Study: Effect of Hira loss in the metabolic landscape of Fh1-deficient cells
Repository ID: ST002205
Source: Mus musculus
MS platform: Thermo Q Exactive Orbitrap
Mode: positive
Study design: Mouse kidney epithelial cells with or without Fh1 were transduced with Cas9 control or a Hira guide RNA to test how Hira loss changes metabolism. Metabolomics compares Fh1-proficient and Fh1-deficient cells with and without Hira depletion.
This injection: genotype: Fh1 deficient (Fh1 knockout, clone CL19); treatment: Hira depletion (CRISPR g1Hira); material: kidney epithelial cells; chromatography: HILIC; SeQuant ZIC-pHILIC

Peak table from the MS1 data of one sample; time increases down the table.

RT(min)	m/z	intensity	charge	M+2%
20.20	83.060	1.3e6	-	-
20.23	280.121	3.0e5	-	-
20.41	101.071	2.3e6	-	-
20.47	382.200	8.3e5	-	-
20.49	428.275	4.2e5	-	-
20.49	197.017	2.1e5	-	-
20.51	212.087	2.1e6	-	-
20.51	88.076	2.1e6	-	-
20.51	136.112	1.9e6	1	-
20.51	114.091	1.3e6	-	-
20.51	143.040	1.0e6	-	-
20.51	323.174	9.3e5	1	-
20.51	257.152	8.3e5	-	-
20.51	195.088	7.9e5	-	-
20.51	200.173	6.1e5	-	-
20.51	212.075	3.8e5	-	-
20.51	102.055	3.5e5	-	-
20.51	253.179	3.4e5	-	-
20.51	115.095	2.2e5	-	-
20.51	285.183	2.2e5	-	-
20.51	154.086	2.1e5	-	-
20.51	225.123	2.0e5	-	-
20.53	270.148	1.4e6	-	-
20.53	374.062	5.6e5	-	-
20.53	168.069	4.4e5	-	-
20.53	149.071	4.0e5	-	-
20.53	199.108	3.0e5	-	-
20.53	271.143	2.9e5	-	-
20.53	152.128	2.3e5	-	-
20.53	237.169	2.3e5	-	-
20.55	656.251	1.5e6	1	21
20.55	284.196	2.2e5	-	-
20.55	376.059	2.2e5	-	-
20.57	98.983	6.1e5	-	-
20.57	212.059	2.5e5	-	-
20.59	372.065	5.6e5	-	-
20.59	285.147	2.4e5	-	-
20.61	397.183	2.0e5	-	-
20.63	212.084	2.3e6	-	-
20.63	213.094	1.4e6	-	-
20.63	406.189	7.3e5	-	-
20.63	339.620	6.1e5	-	-
20.63	212.078	5.7e5	-	-
20.63	202.108	2.1e5	-	-
20.63	254.994	2.0e5	-	-
20.65	227.139	2.1e5	-	-
20.65	299.162	2.1e5	-	-
20.67	315.158	1.3e6	-	-
20.67	147.168	3.3e5	-	-
20.69	102.091	3.3e5	-	-
20.69	156.077	3.0e5	-	-
20.69	89.107	2.1e5	-	-
20.71	212.106	2.4e6	-	-
20.71	305.251	1.3e6	-	-
20.71	212.112	5.3e5	-	-
20.71	243.137	3.6e5	-	-
20.71	445.665	2.9e5	-	-
20.71	291.640	2.7e5	-	-
20.73	88.076	2.3e6	-	-
20.73	124.087	2.2e6	-	-
20.73	90.091	1.7e6	-	-
20.73	74.097	1.4e6	-	-
20.73	114.091	1.4e6	-	-
20.73	111.117	1.1e6	-	-
20.73	126.055	9.3e5	-	-
20.73	144.065	5.5e5	-	-
20.73	196.080	3.9e5	-	-
20.73	251.054	3.8e5	-	-
20.73	92.071	3.7e5	-	-
20.73	399.144	2.8e5	-	-
20.73	99.055	2.6e5	-	-
20.73	550.708	2.4e5	-	-
20.73	81.017	2.3e5	-	-
20.73	84.044	2.2e5	-	-
20.75	212.109	1.2e6	-	-
20.75	212.115	4.6e5	-	-
20.75	90.055	3.1e5	-	-
20.75	212.072	2.6e5	-	-
20.75	167.107	2.0e5	-	-
20.77	406.690	2.2e5	-	-
20.81	300.645	3.6e5	-	-
20.85	98.983	8.1e5	-	-
20.85	229.154	1.9e5	-	-
20.87	215.094	1.2e6	-	-
20.87	129.138	3.7e5	-	-
20.87	342.217	2.7e5	-	-
20.87	236.081	2.1e5	-	-
20.88	139.050	3.3e5	-	-
20.88	328.201	3.3e5	-	-
20.88	220.133	2.3e5	-	-
20.88	234.133	2.3e5	-	-
20.88	212.014	2.2e5	-	-
20.88	242.158	2.1e5	-	-
20.88	249.123	2.0e5	-	-
20.90	394.352	2.7e5	-	-
20.90	243.149	2.6e5	-	-
20.90	406.221	2.4e5	-	-
20.90	438.378	2.0e5	-	-
20.90	164.930	2.0e5	-	-
20.90	261.242	2.0e5	-	-
20.92	212.103	2.1e6	-	-
20.92	346.031	9.6e5	-	-
20.92	251.175	3.9e5	-	-
20.92	147.076	2.7e5	-	-
20.92	259.190	2.6e5	-	-
20.92	275.175	2.3e5	-	-
20.92	267.172	2.1e5	-	-
20.92	452.394	2.0e5	-	-
20.94	213.148	2.2e5	-	-
20.96	318.263	1.9e5	-	-
20.98	126.055	8.1e5	-	-
20.98	277.199	7.0e5	-	-
20.98	230.248	2.0e5	-	-
20.98	364.341	2.0e5	-	-
21.00	143.081	1.7e6	-	-
21.00	344.034	9.8e5	-	-
21.00	98.983	7.0e5	-	-
21.00	290.186	3.7e5	-	-
21.00	292.284	2.4e5	-	-
21.00	247.226	2.3e5	-	-
21.02	88.076	2.0e6	-	-
21.02	388.226	1.4e6	1	-
21.02	172.133	3.0e5	-	-
21.02	205.086	2.7e5	-	-
21.02	209.069	2.4e5	-	-
21.02	278.211	2.0e5	-	-
21.04	279.159	1.9e6	1	-
21.04	98.982	4.4e5	-	-
21.04	165.102	3.3e5	-	-
21.04	198.185	2.8e5	-	-
21.04	237.196	2.1e5	-	-
21.04	258.279	2.0e5	-	-
21.04	210.170	1.9e5	-	-
21.06	249.185	3.4e5	-	-
21.06	356.279	3.2e5	-	-
21.06	294.206	2.2e5	-	-
21.10	348.028	3.4e5	-	-
21.10	354.206	2.4e5	-	-
21.12	149.023	1.3e6	-	-
21.12	208.169	3.3e5	-	-
21.12	212.116	3.2e5	-	-
21.12	200.201	3.1e5	-	-
21.12	170.117	2.1e5	-	-
21.12	172.169	2.0e5	-	-
21.14	177.054	4.9e5	-	-
21.14	142.050	2.3e5	-	-
21.14	156.077	2.2e5	-	-
21.14	244.190	2.2e5	-	-
21.14	366.209	2.2e5	-	-
21.16	220.169	9.2e5	1	-
21.16	202.180	4.2e5	-	-
21.18	391.284	9.0e5	1	-
21.18	228.195	4.3e5	-	-
21.18	226.180	2.5e5	-	-
21.18	212.117	2.4e5	-	-
21.18	280.169	2.1e5	-	-
21.20	537.165	5.5e5	-	-
21.24	419.315	3.3e5	-	-
21.26	538.162	4.0e5	-	-
21.26	139.050	3.8e5	-	-
21.26	155.081	2.3e5	-	-
21.28	212.084	1.4e6	-	-
21.28	250.988	6.1e5	-	-
21.28	338.341	3.5e5	-	-
21.30	610.183	1.2e6	-	-
21.32	74.097	1.4e6	-	-
21.32	116.071	4.1e5	-	-
21.32	128.082	3.8e5	-	-
21.32	136.062	3.4e5	-	-
21.32	145.985	3.0e5	-	-
21.32	105.074	2.8e5	-	-
21.32	72.081	2.7e5	-	-
21.32	91.054	2.3e5	-	-
21.32	187.097	2.2e5	-	-
21.38	79.021	2.4e6	-	-
21.38	611.184	6.6e5	-	-
21.38	404.186	5.6e5	-	-
21.38	612.181	4.7e5	1	-
21.42	124.087	2.4e6	-	-
21.43	122.081	2.9e5	-	-
21.43	680.479	2.1e5	1	-
21.45	684.202	9.8e5	1	48
21.47	372.231	2.0e5	-	-
21.49	212.081	5.5e5	-	-
21.55	761.219	2.1e5	-	-
21.57	759.221	4.8e5	-	-
21.59	151.032	1.4e6	1	-
21.65	235.913	2.2e5	-	-
21.71	139.050	2.9e5	-	-
21.73	760.219	3.7e5	-	-
21.75	758.220	6.6e5	-	-
21.77	833.239	3.2e5	-	-
21.79	74.097	1.0e6	-	-
21.81	79.021	2.1e6	-	-
21.85	834.238	3.0e5	1	-
21.91	832.239	3.9e5	-	-
21.95	139.050	3.1e5	-	-
21.97	233.915	2.7e5	-	-
22.24	98.983	3.1e5	-	-
22.26	242.284	2.6e5	-	-
22.30	315.300	2.2e5	-	-
22.42	214.253	3.3e5	-	-
22.60	212.087	7.7e5	-	-
22.62	88.076	2.0e6	1	-
22.62	139.050	3.5e5	-	-
22.70	304.299	6.1e5	-	-
22.77	229.272	3.8e5	-	-
22.81	139.050	3.3e5	-	-
22.85	228.268	2.2e6	-	-
22.93	90.091	1.3e6	-	-
22.97	88.076	1.6e6	-	-
22.99	212.081	4.3e5	-	-
23.01	79.021	2.3e6	-	-
23.09	79.021	2.0e6	-	-
23.09	407.206	5.7e5	-	-
23.11	88.076	1.8e6	-	-
23.11	90.091	1.3e6	-	-
23.11	74.097	1.0e6	-	-
23.25	90.091	1.3e6	-	-
23.29	186.222	1.6e6	-	-
23.36	79.021	2.3e6	-	-
23.38	212.112	2.5e5	-	-
23.42	98.983	3.6e5	-	-
23.52	187.225	2.2e5	-	-
23.60	90.091	1.7e6	-	-
23.68	79.021	2.1e6	-	-
23.76	212.087	1.1e6	-	-
23.76	212.081	4.6e5	-	-
23.80	212.112	2.3e5	-	-
23.86	90.091	1.9e6	-	-
23.93	79.021	1.9e6	-	-
23.97	88.076	2.1e6	-	-
23.97	90.091	1.7e6	-	-
23.97	130.159	1.0e6	-	-
23.97	98.983	3.4e5	-	-
23.97	212.078	2.9e5	-	-
24.09	212.117	2.3e5	-	-
24.15	212.084	1.1e6	-	-
24.19	90.091	1.5e6	-	-
24.29	90.091	1.6e6	-	-
24.31	212.112	2.6e5	-	-
24.37	88.076	1.9e6	-	-
24.37	90.091	1.7e6	-	-
24.64	212.077	2.2e5	-	-
24.66	505.221	2.2e5	-	-
24.68	74.097	1.2e6	-	-
24.68	98.983	4.2e5	-	-
